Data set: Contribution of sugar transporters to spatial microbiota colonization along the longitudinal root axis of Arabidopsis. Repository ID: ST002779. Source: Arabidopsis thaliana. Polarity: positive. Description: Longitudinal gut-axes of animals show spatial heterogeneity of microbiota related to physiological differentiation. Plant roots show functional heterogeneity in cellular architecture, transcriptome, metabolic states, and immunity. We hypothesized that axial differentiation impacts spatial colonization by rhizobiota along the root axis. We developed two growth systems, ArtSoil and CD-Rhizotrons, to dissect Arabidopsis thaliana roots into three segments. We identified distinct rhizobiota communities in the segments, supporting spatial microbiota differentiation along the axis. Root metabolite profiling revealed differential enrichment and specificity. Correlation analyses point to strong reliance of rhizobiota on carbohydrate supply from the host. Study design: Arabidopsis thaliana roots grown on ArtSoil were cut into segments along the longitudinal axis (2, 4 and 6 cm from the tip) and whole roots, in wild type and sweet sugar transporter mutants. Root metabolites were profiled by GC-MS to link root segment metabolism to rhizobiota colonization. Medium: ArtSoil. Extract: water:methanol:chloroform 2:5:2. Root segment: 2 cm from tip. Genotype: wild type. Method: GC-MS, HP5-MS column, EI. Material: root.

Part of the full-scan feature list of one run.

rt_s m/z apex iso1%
732 129.049 1.9e3 -
733 286.189 2.1e3 -
733 89.046 3.1e3 -
733 100.062 2.1e3 -
733 197.120 6.5e3 14
733 86.046 3.8e3 -
734 204.109 2.3e3 -
735 226.137 5.3e3 18
735 129.045 5.3e3 -
736 257.206 8.2e3 22
736 211.011 2.8e3 -
738 217.117 2.1e3 -
739 323.201 1.9e3 27
740 150.062 2.7e3 -
741 591.208 2.1e3 49
741 271.096 2.7e3 22
742 283.064 1.9e3 27
743 221.095 1.0e4 -
743 401.005 9.9e3 -
743 402.006 4.8e3 -
743 267.014 4.1e3 28
743 326.985 3.7e3 -
743 231.134 3.1e3 -
743 282.065 3.1e3 -
743 222.095 2.7e3 -
743 281.066 9.6e3 -
743 415.058 3.5e3 -
743 403.004 3.0e3 -
743 117.039 2.1e3 -
743 384.975 2.0e3 35
743 245.114 1.2e4 24
743 133.046 3.2e3 -
743 218.115 2.0e3 -
743 189.085 1.9e3 -
746 217.116 3.0e3 -
749 204.109 1.9e3 -
750 307.171 2.3e3 -
750 105.026 1.8e3 -
751 217.117 1.0e4 -
751 275.175 1.9e3 -
751 245.114 6.6e3 26
752 133.047 3.3e3 -
752 132.043 2.9e3 -
752 246.124 2.0e3 -
752 132.090 1.4e4 -
752 188.101 1.4e4 -
752 258.134 5.5e3 -
752 218.115 5.4e3 -
752 202.081 4.4e3 -
752 189.099 3.1e3 -
752 215.115 2.4e3 -
752 243.111 2.3e3 -
752 133.088 2.2e3 -
752 103.012 2.1e3 -
752 142.090 2.0e3 -
753 141.091 1.4e4 -
753 74.051 9.3e3 -
753 116.059 8.3e3 -
753 100.062 5.1e3 -
753 159.091 4.6e3 -
753 103.061 3.4e3 -
753 333.165 2.4e3 -
753 348.187 2.2e3 -
753 146.088 1.8e3 -
753 131.076 6.3e3 -
753 117.079 5.2e3 -
753 271.095 2.8e3 24
753 408.218 2.1e3 35
755 221.095 2.9e3 -
757 86.046 2.2e3 -
757 174.121 6.0e3 20
759 197.142 3.3e3 19
759 150.063 2.3e3 -
759 155.094 2.2e3 -
759 212.167 1.9e3 -
760 75.108 4.8e3 -
762 307.173 9.4e3 29
762 277.160 2.5e3 26
762 103.062 8.4e3 -
762 189.086 4.6e3 -
762 117.041 4.3e3 -
762 133.045 3.5e3 -
762 169.112 5.1e3 -
762 129.045 4.7e3 -
762 187.123 4.3e3 -
762 150.062 3.0e3 -
762 184.050 2.4e3 -
762 205.115 2.0e3 -
762 303.159 4.3e3 -
762 204.110 3.1e3 -
762 138.074 2.2e3 -
762 139.080 1.9e3 -
763 103.009 2.1e3 -
764 155.107 1.3e4 -
764 145.099 3.3e3 -
764 116.059 7.1e3 -
764 83.064 7.0e3 -
764 229.130 6.1e3 -
764 158.078 5.6e3 21
764 139.075 4.3e3 -
